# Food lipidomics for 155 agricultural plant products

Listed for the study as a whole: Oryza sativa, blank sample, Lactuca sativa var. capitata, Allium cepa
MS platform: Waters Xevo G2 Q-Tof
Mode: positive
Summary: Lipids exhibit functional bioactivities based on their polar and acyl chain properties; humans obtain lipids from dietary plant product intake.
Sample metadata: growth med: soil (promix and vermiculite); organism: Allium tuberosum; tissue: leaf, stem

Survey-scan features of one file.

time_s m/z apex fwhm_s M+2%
342 873.619 1.8e3 6 -
343 710.668 1.9e3 5 -
344 872.712 2.7e4 6 19
344 586.553 1.1e4 5 8
344 826.629 3.5e3 9 -
344 664.586 3.3e3 8 -
346 842.663 1.3e4 13 16
346 814.628 1.3e4 6 -
346 887.564 7.5e3 8 25
346 747.676 4.8e3 10 -
346 765.685 3.1e3 6 -
346 800.725 2.3e3 8 -
346 841.745 2.0e3 10 -
346 766.680 1.7e3 6 -
350 1052.774 8.3e3 5 -
350 558.522 3.8e3 6 -
350 896.676 2.2e3 6 -
350 448.837 2.0e3 5 -
350 654.639 6.6e3 5 -
351 684.646 1.3e4 5 -
351 830.684 5.5e3 8 18
353 758.218 5.0e4 6 -
353 759.218 4.1e4 6 40
353 517.292 7.1e3 8 86
353 901.550 1.8e3 8 -
354 666.636 2.7e4 6 12
354 604.527 1.3e4 8 -
354 854.703 2.1e3 6 -
354 882.643 1.6e3 7 -
356 798.634 6.3e3 8 39
358 856.698 6.3e4 9 18
358 600.495 3.4e3 11 -
360 600.568 2.5e5 9 10
360 819.688 1.3e4 9 -
360 1002.766 3.0e3 9 -
362 828.644 5.8e4 9 20
362 747.605 1.3e4 17 21
362 784.652 5.1e3 18 -
362 765.616 5.0e3 17 -
362 831.678 3.4e3 7 -
364 871.570 1.0e6 11 18
364 561.486 3.3e4 9 -
366 668.652 5.5e4 8 11
366 648.607 1.9e4 8 -
368 569.432 6.9e3 12 -
368 568.424 3.8e3 10 -
370 832.698 1.3e5 8 18
370 782.641 2.0e4 10 -
370 397.381 2.0e4 8 -
370 401.288 7.1e3 8 -
370 711.666 3.6e3 6 -
372 151.076 1.9e3 7 -
374 768.661 7.3e4 7 -
374 766.647 2.0e4 5 -
374 857.534 9.7e3 7 96
374 614.582 5.3e3 8 -
376 858.715 9.2e3 8 20
376 842.659 3.9e3 7 -
376 871.693 3.3e3 15 -
378 1030.794 4.2e3 11 26
378 830.643 2.1e3 17 -
378 556.544 7.4e3 5 -
380 682.666 7.4e3 7 -
381 648.606 1.2e5 7 -
381 613.570 1.5e4 7 -
381 737.477 1.5e4 7 90
381 630.596 1.3e4 7 -
381 884.735 2.1e3 6 -
383 832.239 4.7e4 7 70
383 875.263 2.2e3 7 -
385 553.437 1.7e4 19 7
385 552.431 8.2e3 16 -
385 694.668 3.5e3 8 -
385 633.557 2.0e3 8 -
389 628.600 4.8e3 5 -
389 846.712 1.9e3 6 -
390 646.589 6.3e3 7 -
390 856.678 2.1e3 8 -
391 814.666 1.1e4 6 12
391 650.622 3.1e3 6 -
391 784.645 1.6e3 7 -
392 694.633 5.2e3 5 -
392 695.629 1.9e3 8 -
393 589.516 6.1e4 6 9
393 905.538 1.8e3 4 -
395 782.636 4.2e3 10 -
395 391.282 1.7e3 64 -
396 696.682 1.5e4 5 11
397 1462.972 2.0e3 10 -
397 758.558 2.0e3 7 -
398 860.729 1.4e4 5 17
398 397.382 1.6e3 5 -
401 782.562 1.6e3 51 -
402 1462.961 1.8e3 4 -
402 850.612 1.1e4 7 23
402 873.581 2.4e3 7 -
406 468.512 3.3e4 8 5
406 451.485 2.6e4 8 5
406 918.989 3.5e3 6 -
408 716.666 3.0e5 9 16
